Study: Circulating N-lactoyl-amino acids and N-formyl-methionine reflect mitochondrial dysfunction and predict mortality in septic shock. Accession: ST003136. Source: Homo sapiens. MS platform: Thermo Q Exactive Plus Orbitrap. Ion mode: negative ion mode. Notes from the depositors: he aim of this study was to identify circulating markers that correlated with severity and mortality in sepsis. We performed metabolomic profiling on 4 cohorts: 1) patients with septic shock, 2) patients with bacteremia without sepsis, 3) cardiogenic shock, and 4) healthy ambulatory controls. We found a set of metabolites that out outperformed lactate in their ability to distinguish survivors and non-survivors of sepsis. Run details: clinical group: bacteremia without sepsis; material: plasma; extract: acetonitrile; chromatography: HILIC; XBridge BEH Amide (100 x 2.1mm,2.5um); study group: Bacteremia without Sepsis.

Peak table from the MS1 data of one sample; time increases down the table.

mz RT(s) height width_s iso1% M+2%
592.831 329 8.2e4 13 - -
88.238 329 7.4e4 7 - -
492.837 329 6.0e4 8 - -
354.924 330 4.1e5 14 - -
134.944 330 1.5e5 15 - -
171.006 330 1.3e5 14 - -
326.005 330 1.3e5 6 - -
187.109 330 1.2e5 9 - -
97.965 330 8.7e4 17 - -
113.001 330 8.5e4 14 - -
285.086 330 8.2e4 7 - -
141.955 330 6.9e4 17 - -
440.948 332 6.7e5 6 - -
678.912 332 6.2e5 5 - -
283.994 332 6.2e5 6 - -
157.001 332 6.1e5 15 - -
479.948 332 5.8e5 6 - -
260.065 332 4.8e5 5 - -
289.002 332 4.6e5 6 - -
612.972 332 3.8e5 5 - -
538.924 332 3.2e5 6 - -
718.847 332 2.8e5 5 - -
577.925 332 2.5e5 6 - -
383.969 332 2.4e5 6 - -
144.067 332 2.0e5 9 - -
680.913 332 1.9e5 5 - -
484.938 332 1.9e5 6 - -
339.961 332 1.8e5 6 - -
481.947 332 1.7e5 3 - -
442.946 332 1.7e5 5 - -
258.964 332 1.5e5 9 - -
620.870 332 1.4e5 5 - -
367.966 332 1.3e5 5 - -
159.973 332 1.2e5 17 - -
437.938 332 1.1e5 6 - -
119.045 332 1.0e5 8 - -
614.971 332 8.6e4 5 - -
296.919 332 7.9e4 13 - -
466.985 332 7.4e4 5 - -
319.041 333 7.2e5 5 - -
191.007 333 5.5e5 5 - -
414.008 333 4.7e5 5 - -
147.017 333 4.3e5 5 - -
175.012 333 4.3e5 7 - -
170.033 333 3.6e5 6 - -
92.048 333 3.5e5 6 - -
244.994 333 2.9e5 5 - -
316.031 333 2.9e5 5 - -
511.985 333 2.9e5 5 - -
205.090 333 2.8e5 5 - -
419.016 333 2.6e5 5 - -
326.939 333 2.6e5 7 - -
157.009 333 2.4e5 13 - -
156.963 333 2.1e5 10 - -
424.917 333 1.9e5 6 - -
157.017 333 1.8e5 8 - -
344.968 333 1.8e5 6 - -
190.024 333 1.7e5 5 - -
169.002 333 1.6e5 7 - -
288.984 333 1.2e5 5 - -
486.954 333 1.2e5 5 - -
582.914 333 1.1e5 5 - -
187.997 333 1.1e5 6 - -
386.961 333 9.8e4 5 - -
622.869 333 6.8e4 5 - -
144.006 333 6.3e4 8 - -
263.094 334 6.7e5 5 - -
257.066 334 5.9e5 5 - -
265.995 334 3.4e5 5 - -
358.053 334 3.2e5 5 - -
363.972 334 2.9e5 3 - -
112.052 334 2.4e5 15 - -
211.024 334 2.0e5 5 - -
219.038 334 1.6e5 6 - -
222.048 334 1.3e5 7 - -
213.039 334 1.3e5 7 - -
157.123 334 1.2e5 9 - -
274.124 334 9.3e4 6 - -
168.018 335 5.1e5 6 - -
85.005 335 5.0e5 21 - -
271.114 335 4.9e5 10 - -
296.901 335 3.9e5 17 - -
156.923 335 3.6e5 8 - -
230.019 335 1.7e5 5 - -
310.126 335 1.6e5 5 - -
171.037 335 1.2e5 3 - -
214.023 335 9.2e4 6 - -
201.124 336 5.7e5 5 - -
277.134 336 4.6e5 10 - -
221.031 336 3.0e5 3 - -
116.978 336 2.5e5 19 - -
350.869 336 2.3e5 6 - -
265.075 336 1.5e5 6 - -
267.090 336 1.0e5 8 - -
142.051 336 5.7e4 7 - -
352.868 336 5.1e4 5 - -
94.005 336 4.3e4 5 - -
129.019 337 6.9e5 7 - -
252.893 337 3.3e5 8 - -
211.075 337 2.9e5 9 - -
229.085 337 1.9e5 6 - -
196.926 337 1.6e5 19 - -
168.078 337 1.3e5 8 - -
268.104 337 1.1e5 7 - -
394.859 337 9.1e4 19 - -
448.847 337 8.1e4 19 - -
196.994 337 7.8e4 6 - -
154.062 337 7.2e4 7 - -
90.010 337 6.3e4 10 - -
143.071 337 4.8e4 6 - -
126.905 337 4.4e4 5 - -
95.014 337 4.0e4 5 - -
173.093 339 6.6e5 6 - -
199.001 339 6.0e5 5 - -
327.153 339 5.2e5 5 - -
116.960 339 3.9e5 6 - -
318.096 339 3.9e5 5 - -
150.023 339 2.8e5 7 - -
160.949 339 2.6e5 7 - -
116.072 339 2.2e5 29 - -
91.030 339 2.2e5 10 - -
193.035 339 2.0e5 5 - -
218.026 339 1.9e5 5 - -
155.046 339 1.6e5 6 - -
95.986 339 1.5e5 6 - -
296.882 339 1.2e5 10 - -
314.005 339 1.2e5 5 - -
72.970 339 9.3e4 6 - -
227.104 339 7.7e4 5 - -
177.041 339 7.4e4 6 - -
134.047 339 6.0e4 6 - -
88.004 339 5.6e4 6 - -
156.012 339 5.2e4 5 - -
134.036 339 3.9e4 6 - -
73.030 340 6.0e5 71 - -
212.160 340 4.6e5 5 - -
117.019 340 4.6e5 4 - -
105.019 340 3.1e5 6 - -
96.009 340 1.3e5 15 - -
106.059 341 1.2e5 5 - -
120.038 341 6.8e4 8 - -
508.964 342 6.2e5 5 - -
127.051 342 5.7e5 7 - -
212.065 342 5.3e5 6 - -
426.961 342 4.4e5 5 - -
141.004 343 7.7e5 15 - -
650.013 343 5.5e5 9 - -
610.070 343 3.1e5 5 - -
81.991 343 2.7e5 7 - -
836.976 343 2.5e5 13 - -
374.014 343 1.6e5 9 - -
127.997 344 6.1e5 8 - -
174.037 344 3.1e5 26 - -
895.018 344 2.5e5 8 - -
362.032 344 1.9e5 6 - -
730.050 346 7.1e5 5 - -
732.056 346 5.8e5 6 - -
223.035 346 4.6e5 36 - -
278.023 346 2.7e5 5 - -
636.043 346 2.2e5 18 - -
304.962 346 2.0e5 20 - -
79.451 347 4.4e5 10 - -
305.052 347 3.8e5 32 - -
73.002 347 1.7e5 8 - -
140.108 348 4.3e5 22 - -
185.043 348 2.5e5 29 - -
362.981 348 2.2e5 31 - -
691.194 348 2.0e5 33 - -
727.019 349 6.0e5 14 - -
885.964 349 3.2e5 14 - -
118.969 349 2.7e5 17 - -
741.006 349 2.4e5 10 - -
850.525 349 2.3e5 15 - -
739.501 350 6.1e5 11 - -
686.017 350 5.9e5 8 47 -
850.023 350 5.4e5 7 - -
904.008 350 5.3e5 18 - -
809.022 350 5.1e5 11 - -
657.498 350 4.6e5 15 - -
619.020 350 3.9e5 18 - -
891.527 350 3.4e5 11 - -
792.483 350 3.3e5 9 - -
914.985 350 3.2e5 5 - -
701.023 350 2.4e5 33 - -
727.521 350 2.4e5 14 - -
768.523 350 2.2e5 11 - -
171.028 350 2.2e5 11 - -
73.002 350 2.1e5 14 - -
280.979 350 2.1e5 31 - -
511.026 350 2.0e5 32 - -
82.114 350 2.0e5 16 - -
70.451 350 1.6e5 15 - -
791.981 351 6.9e5 7 - -
537.016 351 5.2e5 23 - -
121.044 351 4.6e5 5 - -
944.006 351 4.1e5 11 - -
117.019 351 3.7e5 5 - -
135.030 351 3.6e5 7 - -
780.503 351 3.5e5 22 - -
932.026 351 2.7e5 17 - -
554.040 351 2.7e5 14 - -
756.040 351 2.3e5 11 - -
117.259 351 1.6e5 32 - -
915.488 351 1.5e5 7 - -
128.005 352 2.6e5 37 - -
673.028 352 1.7e5 13 - -
210.050 354 6.2e5 5 - -
495.056 354 5.6e5 6 - -
141.934 354 4.7e5 17 - -
743.045 354 3.4e5 5 - -
879.546 354 3.3e5 13 - -
212.075 354 3.1e5 273 - -
862.505 354 2.4e5 16 - -
698.999 354 2.2e5 13 - -
222.982 354 2.1e5 21 - -
920.547 354 2.0e5 16 - -
128.035 355 6.7e5 6 - -
801.086 355 5.9e5 6 - -
661.042 355 3.8e5 5 - -
833.484 355 1.8e5 6 - -
124.998 355 1.6e5 20 - -
70.340 356 7.0e5 5 - -
305.200 356 3.9e5 24 - -
223.132 356 3.7e5 10 - -
897.508 356 2.6e5 34 - -
292.011 356 2.6e5 22 - -
412.992 356 1.9e5 8 - -
96.009 356 1.7e5 15 - -
318.069 357 4.6e5 7 - -
155.033 357 4.0e5 36 - -
222.907 357 3.1e5 20 - -
142.014 357 1.8e5 14 - -
961.550 357 1.7e5 14 - -
514.051 358 5.5e5 7 - -
599.064 358 5.2e5 7 - -
838.544 358 2.8e5 21 - -
596.054 358 2.6e5 9 - -
340.051 358 1.9e5 6 - -
211.030 359 2.8e5 9 - -
541.062 359 2.3e5 6 - -
71.163 359 9.9e4 10 - -
295.052 360 4.6e5 6 - -
106.986 360 4.6e5 38 - -
377.055 360 3.0e5 7 - -
140.982 360 2.0e5 28 - -
114.020 360 1.7e5 7 - -
457.041 360 1.3e5 5 - -
140.963 362 3.5e5 14 - -
81.991 363 3.8e5 34 - -
512.987 363 1.5e5 8 - -
141.045 364 2.7e5 10 - -
411.991 365 6.8e5 32 - -
247.985 365 1.5e5 13 - -
278.986 365 1.2e5 5 - -
168.028 366 7.7e5 5 - -
228.049 366 5.0e5 5 - -
179.038 366 4.6e5 15 - -
256.091 366 3.6e5 5 - -
286.973 366 2.4e5 9 - -
741.955 366 2.2e5 11 - -
628.477 367 4.3e5 14 - -
79.451 367 3.7e5 16 - -
673.028 367 2.5e5 15 - -
329.987 367 2.3e5 17 - -
304.995 367 2.3e5 15 - -
722.460 367 1.6e5 6 - -
586.974 369 7.6e5 17 42 -
717.043 369 7.4e5 11 - -
729.975 369 5.1e5 10 - -
545.973 369 4.7e5 20 - -
838.043 369 4.2e5 9 - -
920.044 369 4.2e5 11 - -
799.047 369 3.9e5 9 - -
304.842 369 3.7e5 33 - -
598.955 369 3.5e5 15 - -
639.956 369 3.5e5 14 - -
635.991 369 3.4e5 21 - -
73.002 369 2.4e5 8 - -
886.467 369 2.3e5 9 - -
374.014 369 1.9e5 13 - -
710.480 370 5.8e5 10 - -
688.973 370 5.5e5 9 - -
880.048 370 5.3e5 9 - -
727.019 370 4.9e5 9 - -
97.027 370 4.1e5 32 - -
860.995 370 4.1e5 31 - -
387.060 370 3.9e5 33 - -
962.050 370 3.8e5 15 - -
606.971 370 3.5e5 14 - -
576.998 370 3.1e5 13 - -
973.027 370 2.8e5 8 - -
927.970 370 2.3e5 21 - -
884.956 370 2.2e5 20 - -
966.958 370 2.1e5 23 - -
856.943 370 1.6e5 10 - -
823.959 370 1.6e5 9 - -
942.998 370 1.5e5 8 - -
832.984 371 6.5e5 10 - -
645.015 371 3.0e5 9 - -
183.014 371 3.0e5 23 - -
616.020 371 2.9e5 33 - -
289.011 371 2.7e5 11 - -
891.526 371 2.1e5 8 - -
873.984 372 7.5e5 11 - -
387.006 372 6.1e5 33 - -
850.023 372 4.9e5 10 - -
739.501 372 4.7e5 10 - -
113.993 372 3.7e5 36 - -
575.495 372 3.6e5 9 - -
862.506 372 3.5e5 10 - -
845.464 372 2.9e5 9 - -
341.108 372 1.7e5 10 - -
88.563 372 1.6e5 29 - -
70.340 373 7.8e5 17 - -
778.992 373 6.6e5 20 - -
698.500 373 6.3e5 8 - -
533.991 373 5.7e5 14 - -
468.995 373 5.7e5 33 - -
803.961 373 5.0e5 13 58 -
76.257 373 4.4e5 36 - -
885.964 373 4.3e5 10 - -
944.006 373 4.3e5 8 - -
305.204 373 4.0e5 8 - -
79.451 373 3.9e5 7 - -
141.934 373 3.6e5 9 - -
223.133 373 3.6e5 8 - -
140.109 373 3.3e5 15 - -
636.044 373 3.0e5 6 - -
222.911 373 3.0e5 14 - -
429.023 373 2.9e5 34 - -
676.993 373 2.8e5 11 - -
126.006 373 2.8e5 13 - -
126.017 373 1.4e5 25 - -
305.047 374 7.4e5 33 - -
721.959 374 6.2e5 13 - -
534.017 374 6.2e5 10 - -
594.989 374 6.2e5 10 41 -
809.021 374 5.3e5 8 - -
141.040 374 5.0e5 10 - -
553.988 374 4.7e5 6 - -
390.034 374 4.5e5 34 - -
144.025 374 4.4e5 36 - -
955.987 374 4.1e5 8 - -
553.013 374 4.0e5 14 - -
751.481 374 4.0e5 13 - -
647.972 374 3.4e5 17 - -
768.522 374 3.4e5 9 - -
96.759 374 3.3e5 34 - -
472.037 374 3.2e5 10 - -
659.002 374 3.0e5 13 - -
932.025 374 2.8e5 7 - -
833.484 374 2.7e5 8 - -
226.027 374 2.6e5 14 - -
881.049 374 1.6e5 9 - -
680.958 375 7.6e5 23 - -
141.032 375 5.4e5 18 - -
845.967 375 3.3e5 13 - -
792.483 375 3.2e5 13 - -
802.953 375 2.1e5 20 - -
368.977 377 6.1e5 15 - -
108.007 377 2.3e5 30 - -
328.000 377 2.1e5 6 - -
96.009 377 1.8e5 28 - -
112.052 377 1.7e5 37 - -
286.974 378 6.1e5 15 - -
104.036 379 5.5e5 11 - -
663.047 379 3.2e5 3 - -
357.029 379 1.9e5 5 - -
605.005 379 1.5e5 7 - -
113.024 379 1.4e5 29 - -
174.088 379 1.3e5 5 - -
283.264 379 1.2e5 23 - -
71.014 379 1.0e5 23 - -
110.072 379 8.6e4 6 - -
127.051 379 7.8e4 6 - -
439.032 379 6.3e4 8 - -
120.017 379 5.2e4 5 - -
671.077 380 7.3e5 4 49 -
146.046 380 6.7e5 5 - -
166.984 380 5.7e5 5 - -
693.059 380 5.6e5 4 - -
147.030 380 4.8e5 7 - -
395.056 380 3.4e5 5 - -
457.031 380 3.0e5 6 - -
539.033 380 2.6e5 6 - -
621.037 380 2.4e5 6 - -
431.023 380 2.4e5 5 - -
261.073 380 2.1e5 5 - -
115.004 380 2.0e5 7 - -
351.009 380 1.9e5 5 - -
293.176 380 1.9e5 6 - -
131.035 380 1.8e5 14 - -
227.005 380 1.8e5 5 - -
687.008 380 1.7e5 6 - -
201.025 380 1.5e5 10 - -
78.265 380 1.3e5 4 - -
203.068 380 1.3e5 10 - -
523.002 380 1.2e5 6 - -
197.093 380 1.1e5 5 - -
166.015 380 1.1e5 5 - -
